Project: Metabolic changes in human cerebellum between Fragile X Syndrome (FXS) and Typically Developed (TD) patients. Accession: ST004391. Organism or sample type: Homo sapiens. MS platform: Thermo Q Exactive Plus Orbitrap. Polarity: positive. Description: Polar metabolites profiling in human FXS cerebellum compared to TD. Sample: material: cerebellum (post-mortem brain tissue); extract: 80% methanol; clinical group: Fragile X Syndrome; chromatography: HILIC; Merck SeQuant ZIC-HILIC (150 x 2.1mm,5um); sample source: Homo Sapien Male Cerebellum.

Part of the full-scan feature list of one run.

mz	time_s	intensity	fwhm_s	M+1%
134.081	52	2.7e4	34	-
544.457	52	2.3e4	47	-
140.082	52	2.2e4	44	-
138.066	52	1.9e4	6	-
288.013	52	1.6e4	15	-
372.257	53	2.6e4	40	-
667.642	53	1.8e4	10	-
223.119	53	1.7e4	9	-
193.122	54	2.1e4	35	-
452.394	54	1.8e4	9	-
265.104	56	2.7e4	45	-
438.379	56	2.3e4	18	-
565.566	56	1.8e4	28	-
489.360	57	2.7e4	42	-
210.028	57	2.5e4	19	-
201.160	57	2.4e4	19	-
370.233	57	2.1e4	19	-
230.175	57	2.0e4	28	-
444.332	59	3.0e4	88	-
227.175	59	2.7e4	47	-
316.175	59	2.6e4	61	-
180.159	59	2.2e4	32	-
163.123	59	2.0e4	10	-
212.105	60	4.5e4	6	-
117.066	60	2.6e4	67	-
216.158	60	2.6e4	16	-
408.368	60	2.4e4	67	-
510.436	60	2.2e4	16	-
138.091	60	1.9e4	16	-
83.050	60	1.8e4	23	-
296.045	62	2.5e4	41	-
364.342	62	2.4e4	23	-
839.787	62	2.0e4	9	-
126.103	63	2.8e4	61	-
127.073	63	2.4e4	22	-
448.363	63	2.1e4	16	-
180.138	65	2.0e4	16	-
231.134	65	1.7e4	7	-
131.997	66	2.5e4	75	-
242.175	66	2.3e4	31	-
297.242	66	2.0e4	60	-
152.143	66	1.5e4	9	-
131.082	68	1.6e4	12	-
150.007	69	2.6e4	98	-
212.165	69	2.5e4	34	-
128.071	69	2.3e4	31	-
117.960	71	2.3e4	9	-
222.149	71	2.1e4	23	-
107.049	71	2.0e4	10	-
482.405	71	1.5e4	16	-
143.118	72	3.2e4	100	-
234.185	72	2.6e4	57	-
82.066	72	2.1e4	23	-
353.120	72	1.9e4	7	-
212.109	72	1.7e4	7	-
209.165	72	1.5e4	9	-
321.166	72	1.4e4	9	-
182.009	74	3.2e4	40	-
126.066	74	2.7e4	42	-
240.170	74	2.3e4	31	-
166.086	74	1.9e4	7	-
372.346	74	1.8e4	22	-
881.834	74	1.7e4	13	-
171.146	75	5.9e4	75	-
256.263	75	2.6e4	54	-
121.040	75	2.5e4	51	-
825.772	75	2.5e4	29	-
211.200	75	1.5e4	10	-
258.170	76	2.7e4	13	-
97.040	76	2.6e4	88	-
134.081	76	2.4e4	15	-
149.060	78	2.8e4	44	-
130.065	78	1.9e4	10	-
139.087	78	1.8e4	13	-
141.102	78	1.6e4	18	-
243.185	79	2.6e4	10	-
242.284	79	1.9e4	26	-
112.018	81	3.7e4	53	-
392.287	81	2.5e4	47	-
214.180	81	2.4e4	64	-
188.107	81	2.1e4	22	-
119.126	81	2.0e4	26	-
577.468	81	1.8e4	13	-
212.082	82	2.6e4	64	-
173.165	82	2.4e4	7	-
198.128	82	2.0e4	18	-
505.509	82	1.8e4	12	-
127.073	82	1.8e4	13	-
360.180	82	1.8e4	18	-
878.813	82	1.7e4	7	-
129.139	84	3.1e4	114	-
280.097	84	2.3e4	25	-
156.077	84	2.2e4	32	-
219.185	84	1.9e4	19	-
252.049	84	1.6e4	16	-
113.104	85	4.9e4	61	-
136.087	85	3.0e4	88	-
304.300	85	2.8e4	60	-
640.586	85	2.8e4	48	-
107.061	85	2.5e4	13	-
140.143	85	2.4e4	16	-
810.752	85	2.3e4	47	-
796.540	85	2.3e4	22	-
152.107	85	2.2e4	89	-
319.284	85	1.7e4	18	-
158.100	85	1.6e4	16	-
300.195	85	1.6e4	15	-
123.092	85	1.5e4	13	-
822.752	87	2.6e4	9	-
290.269	87	2.5e4	53	-
134.118	87	2.4e4	86	-
180.159	87	2.3e4	19	-
431.330	87	2.3e4	41	-
211.169	87	2.1e4	23	-
522.597	87	1.9e4	29	-
120.066	87	1.8e4	19	-
117.960	88	2.2e4	9	-
200.165	88	1.8e4	16	-
193.095	90	3.0e4	91	-
167.107	90	2.4e4	28	-
208.133	90	2.2e4	35	-
176.143	90	1.8e4	9	-
124.087	91	5.7e4	9	-
382.041	91	5.6e4	23	-
158.081	91	3.5e4	83	-
909.865	91	2.8e4	101	-
201.160	91	2.7e4	26	-
212.165	91	2.5e4	25	-
166.086	91	2.3e4	20	-
157.994	91	2.3e4	37	-
401.247	91	2.1e4	18	-
160.153	91	1.8e4	7	-
533.540	93	2.4e4	45	-
199.217	94	5.4e4	40	-
286.212	94	2.9e4	70	-
328.296	94	2.7e4	63	-
165.102	94	2.2e4	15	-
140.082	94	2.2e4	10	-
200.128	94	2.1e4	32	-
170.154	94	1.9e4	19	-
438.379	94	1.7e4	13	-
238.199	94	1.7e4	10	-
183.102	94	1.5e4	9	-
388.253	95	2.5e4	20	-
244.155	95	2.2e4	23	-
132.089	95	2.0e4	23	-
283.165	95	1.7e4	10	-
172.156	95	1.6e4	12	-
388.211	95	1.6e4	13	-
224.915	97	6.7e4	16	-
128.954	97	5.0e4	100	-
577.469	97	2.3e4	20	-
881.834	97	2.2e4	9	-
164.067	97	2.0e4	9	-
118.069	97	1.8e4	10	-
155.107	98	2.3e4	16	-
357.147	98	2.2e4	19	-
209.154	98	2.1e4	15	-
392.287	98	2.0e4	12	-
105.074	98	2.0e4	9	-
100.040	98	1.9e4	15	-
319.054	98	1.9e4	15	-
158.992	98	1.4e4	13	-
193.122	100	2.5e4	23	-
162.907	100	2.4e4	42	-
150.113	100	2.3e4	75	-
212.110	100	2.3e4	6	-
219.186	100	2.2e4	12	-
159.169	100	2.0e4	16	-
212.106	101	4.7e4	18	-
156.102	101	3.0e4	100	-
141.983	101	2.0e4	7	-
153.091	101	2.0e4	10	-
87.056	101	1.9e4	16	-
138.091	101	1.6e4	10	-
759.222	101	1.6e4	23	-
170.118	103	3.0e4	63	-
339.311	103	2.8e4	66	-
134.081	103	2.6e4	22	-
308.279	103	2.1e4	9	-
216.123	103	1.8e4	31	-
174.149	103	1.8e4	19	-
181.059	103	1.7e4	9	-
124.087	104	5.0e4	10	-
235.080	104	3.2e4	101	-
128.071	104	2.4e4	22	-
198.185	104	2.1e4	26	-
138.066	104	2.1e4	15	-
753.518	104	2.0e4	6	-
176.143	106	2.8e4	12	-
160.984	106	2.4e4	79	-
83.050	106	1.9e4	22	-
285.334	107	1.9e4	10	-
212.085	109	6.7e4	97	-
134.081	109	2.9e4	10	-
165.139	109	2.8e4	25	-
437.345	109	2.6e4	47	-
240.142	109	2.4e4	10	-
202.144	109	2.0e4	10	-
890.638	110	4.2e4	7	-
113.104	110	4.1e4	75	-
334.729	110	3.8e4	9	-
828.690	110	3.1e4	9	-
825.772	110	2.1e4	31	-
400.378	110	1.9e4	16	-
826.676	112	5.4e4	12	61
810.681	112	5.4e4	9	-
808.665	112	3.6e4	13	-
187.108	112	2.5e4	122	-
854.574	113	7.4e4	10	39
599.504	113	6.5e4	7	-
814.558	113	4.0e4	9	-
887.563	113	3.8e4	9	-
902.574	113	3.6e4	7	-
625.519	113	3.5e4	9	-
489.359	113	2.8e4	22	-
431.330	113	2.6e4	7	-
667.642	113	2.1e4	22	-
577.519	115	9.3e4	12	43
536.166	115	7.2e4	13	-
812.542	115	5.6e4	10	-
551.503	115	4.9e4	9	-
840.573	115	4.9e4	13	61
876.559	115	4.7e4	9	-
605.550	115	4.4e4	13	-
445.330	115	3.2e4	7	-
78.723	115	3.0e4	7	-
334.479	115	2.9e4	7	-
818.588	115	2.9e4	9	-
372.256	115	2.7e4	9	-
389.283	115	2.4e4	7	-
117.960	115	2.0e4	18	-
445.120	116	9.2e4	12	-
610.184	116	7.0e4	16	61
924.269	116	5.6e4	10	78
446.120	116	5.2e4	6	-
190.071	116	5.1e4	9	-
403.298	116	4.7e4	19	-
582.207	116	4.5e4	7	-
826.537	116	3.7e4	12	-
816.574	116	3.6e4	9	-
212.118	116	3.6e4	88	-
508.189	116	3.6e4	7	-
856.588	116	2.7e4	10	-
447.118	116	2.6e4	6	-
684.203	117	5.6e4	15	-
124.087	117	5.6e4	37	-
828.555	117	4.6e4	12	-
685.202	117	4.2e4	16	-
579.535	117	4.1e4	13	-
364.342	117	2.7e4	9	-
342.300	119	6.2e4	10	-
338.342	119	6.1e4	10	-
558.421	119	4.5e4	7	-
647.458	119	4.3e4	15	-
669.621	119	2.8e4	48	-
308.280	119	2.7e4	22	-
490.375	119	2.5e4	9	-
314.269	120	7.8e4	19	-
416.228	120	7.2e4	9	-
283.168	120	7.1e4	7	-
304.175	120	6.0e4	12	-
113.060	120	5.9e4	19	-
415.211	120	4.8e4	6	-
219.174	120	4.8e4	38	-
297.242	120	4.7e4	13	-
295.227	120	4.3e4	9	-
463.328	120	3.9e4	6	-
328.226	120	2.9e4	6	-
105.074	120	2.5e4	15	-
253.180	120	2.3e4	18	-
460.269	122	5.6e4	7	-
123.117	122	3.8e4	19	-
398.290	122	3.6e4	10	-
348.201	122	3.0e4	7	-
759.221	122	2.7e4	113	-
142.142	122	2.0e4	12	-
243.183	123	9.3e4	10	-
241.180	123	3.7e4	97	-
272.258	123	3.6e4	78	-
235.080	123	3.6e4	20	-
153.091	123	3.3e4	35	-
149.060	123	2.6e4	56	-
356.279	123	2.2e4	10	-
87.045	123	2.0e4	16	-
384.295	125	9.6e4	9	-
258.116	125	5.1e4	6	-
367.268	125	3.9e4	7	-
113.111	125	3.7e4	26	-
197.154	125	2.3e4	18	-
256.263	125	2.3e4	10	-
174.131	126	5.4e4	6	-
98.985	126	5.1e4	12	-
155.047	126	4.4e4	10	-
192.138	126	4.3e4	56	-
195.138	126	3.8e4	16	-
274.165	126	3.3e4	12	-
159.157	126	3.3e4	22	-
167.107	126	2.9e4	108	-
121.101	126	2.6e4	23	-
211.169	126	2.6e4	13	-
414.285	126	2.5e4	9	-
111.081	126	2.3e4	10	-
125.096	126	2.3e4	20	-
240.142	126	2.1e4	13	-
408.258	126	1.9e4	12	-
326.254	128	6.1e4	9	-
123.080	128	5.2e4	13	-
214.180	128	5.0e4	22	-
348.238	128	3.5e4	7	-
524.298	128	3.0e4	6	-
731.605	129	4.8e4	18	-
108.081	129	3.5e4	50	-
332.207	129	3.3e4	13	-
356.264	129	3.1e4	6	-
273.253	129	2.9e4	15	-
320.207	129	2.8e4	12	-
133.101	129	2.8e4	16	-
400.290	129	2.5e4	7	-
139.112	129	2.3e4	10	-
258.243	129	1.9e4	6	-
331.205	131	5.7e4	7	-
386.274	131	5.1e4	10	-
200.165	131	5.0e4	22	-
325.221	131	3.0e4	6	-
272.222	131	3.0e4	12	-
115.076	131	2.8e4	15	-
384.221	131	2.1e4	19	-
204.105	132	7.7e4	6	-
342.248	132	6.7e4	9	-
97.065	132	3.2e4	29	-
364.233	132	3.0e4	9	-
286.212	132	3.0e4	152	-
426.269	132	2.9e4	6	-
141.091	132	2.8e4	19	-
181.122	132	2.6e4	16	-
430.281	132	2.6e4	15	-
489.359	132	2.4e4	15	-
290.196	132	2.2e4	12	-
304.300	132	1.8e4	20	-
372.259	134	7.7e4	9	-
281.196	134	7.6e4	7	-
123.081	134	6.2e4	7	-
306.191	134	5.7e4	7	-
336.238	134	3.3e4	13	-
294.191	134	3.0e4	6	-
522.355	134	2.6e4	7	-
137.096	134	2.5e4	12	-
298.222	134	2.3e4	9	-
150.113	134	2.0e4	10	-
431.330	134	1.9e4	15	-
318.191	134	1.9e4	20	-
216.196	135	5.0e4	9	-
150.091	135	2.8e4	7	-
416.300	135	2.4e4	15	-
169.086	135	2.3e4	7	-
610.576	135	2.0e4	15	-
152.071	135	2.0e4	10	-
328.233	136	9.2e4	9	-
496.340	136	7.6e4	12	-
360.201	136	5.1e4	7	-
237.170	136	5.1e4	7	-
185.201	136	4.9e4	37	-
258.206	136	4.0e4	16	-
400.305	136	3.1e4	20	-
155.107	136	3.0e4	22	-
193.095	136	2.4e4	22	-
129.139	136	2.3e4	9	-
681.484	136	2.2e4	10	-
107.086	136	2.0e4	12	-
140.082	136	1.9e4	13	-
267.180	138	8.5e4	7	-
186.149	138	3.9e4	54	-
556.441	138	2.9e4	25	-
183.102	138	2.6e4	42	-
533.540	138	2.5e4	22	-
186.197	138	2.4e4	13	-
258.170	138	2.3e4	40	-
377.229	138	2.3e4	19	-
216.123	138	2.1e4	10	-
198.128	138	1.9e4	6	-
432.280	139	5.8e4	7	-
193.144	139	5.8e4	7	-
358.243	139	5.4e4	7	-
284.206	139	4.0e4	9	-
476.307	139	3.7e4	9	-
825.771	139	2.9e4	10	-
433.254	139	2.4e4	19	-
936.892	139	2.3e4	13	-
201.160	139	2.3e4	12	-
186.008	139	1.8e4	10	-
314.217	141	7.5e4	7	-
206.063	141	6.8e4	12	-
382.041	141	4.5e4	7	-
198.185	141	4.4e4	16	-
332.331	141	2.4e4	29	-
180.138	141	2.2e4	20	-
87.056	141	2.2e4	13	-
157.994	141	1.7e4	13	-
388.254	142	9.6e4	7	-
